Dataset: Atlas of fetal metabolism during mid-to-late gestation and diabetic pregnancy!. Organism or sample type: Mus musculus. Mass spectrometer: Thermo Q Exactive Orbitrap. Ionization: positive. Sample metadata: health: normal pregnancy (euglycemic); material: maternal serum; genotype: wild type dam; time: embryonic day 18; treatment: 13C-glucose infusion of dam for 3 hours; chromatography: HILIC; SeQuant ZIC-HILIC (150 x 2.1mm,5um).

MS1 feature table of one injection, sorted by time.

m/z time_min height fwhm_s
310.119 6.86 1.9e5 15
235.092 6.86 1.9e5 33
274.089 6.86 1.5e5 18
404.100 6.86 1.5e5 24
213.094 6.86 1.3e5 37
306.147 6.86 1.3e5 18
239.123 6.86 1.1e5 12
234.096 6.86 1.0e5 21
178.070 6.86 9.2e4 28
303.138 6.86 9.1e4 12
151.069 6.86 7.7e4 15
332.094 6.86 7.5e4 21
330.095 6.86 6.6e4 15
320.073 6.86 6.6e4 12
313.045 6.86 5.7e4 18
208.063 6.86 4.8e4 27
385.002 6.86 4.4e4 18
307.109 6.86 4.3e4 15
403.105 6.86 4.0e4 15
168.096 6.86 3.7e4 30
174.076 6.86 3.4e4 24
216.086 6.86 3.4e4 12
193.133 6.86 2.5e4 37
104.082 6.86 2.5e4 37
156.068 6.91 2.6e5 22
212.059 6.91 2.2e5 40
308.113 6.91 1.3e5 15
392.120 6.91 9.6e4 18
120.059 6.91 8.2e4 24
176.091 6.91 7.9e4 27
342.149 6.91 7.7e4 12
188.102 6.91 6.5e4 21
293.097 6.91 4.4e4 30
980.918 6.91 4.2e4 24
212.175 6.96 2.0e5 36
174.087 6.96 1.7e5 21
156.090 6.96 1.5e5 12
250.050 6.96 1.5e5 24
212.014 6.96 1.3e5 33
358.196 6.96 1.2e5 15
156.066 6.96 1.1e5 22
294.117 6.96 1.0e5 22
212.117 6.96 5.4e4 24
218.149 6.96 4.3e4 12
178.058 7.01 2.6e5 15
156.064 7.01 2.0e5 12
156.101 7.01 1.7e5 33
367.163 7.01 1.4e5 15
383.085 7.01 1.3e5 24
324.148 7.01 1.3e5 24
156.087 7.01 1.2e5 15
231.097 7.01 1.1e5 27
405.067 7.01 8.0e4 15
491.186 7.01 7.1e4 18
394.110 7.01 7.1e4 15
407.094 7.01 6.3e4 12
321.138 7.01 5.3e4 18
311.145 7.01 4.5e4 12
222.057 7.01 4.4e4 21
263.073 7.01 3.8e4 12
244.078 7.06 2.6e5 27
206.062 7.06 2.5e5 30
397.120 7.06 2.3e5 18
494.196 7.06 1.8e5 18
132.048 7.06 1.5e5 30
390.104 7.06 1.0e5 18
487.179 7.06 9.7e4 15
250.098 7.06 8.2e4 22
407.074 7.06 7.8e4 15
281.029 7.06 5.9e4 22
396.124 7.06 5.0e4 12
306.028 7.06 5.0e4 21
156.050 7.11 2.5e5 15
306.060 7.11 1.8e5 18
343.152 7.11 1.8e5 18
389.134 7.11 1.7e5 18
156.104 7.11 1.5e5 31
86.060 7.11 1.3e5 31
208.069 7.11 1.1e5 18
82.052 7.11 9.3e4 21
106.086 7.11 7.3e4 21
225.046 7.11 7.1e4 22
386.124 7.11 5.9e4 18
392.164 7.11 5.6e4 43
304.149 7.11 5.5e4 18
261.119 7.11 4.3e4 15
189.086 7.11 3.1e4 43
132.050 7.16 2.4e5 15
90.065 7.16 1.5e5 31
970.587 7.16 1.3e5 37
287.088 7.16 9.9e4 21
114.055 7.16 8.4e4 21
460.172 7.16 4.8e4 12
398.031 7.22 2.9e5 28
276.137 7.22 2.2e5 15
495.107 7.22 1.9e5 15
273.127 7.22 1.8e5 15
458.165 7.22 1.6e5 15
314.145 7.22 1.2e5 40
273.017 7.22 7.9e4 31
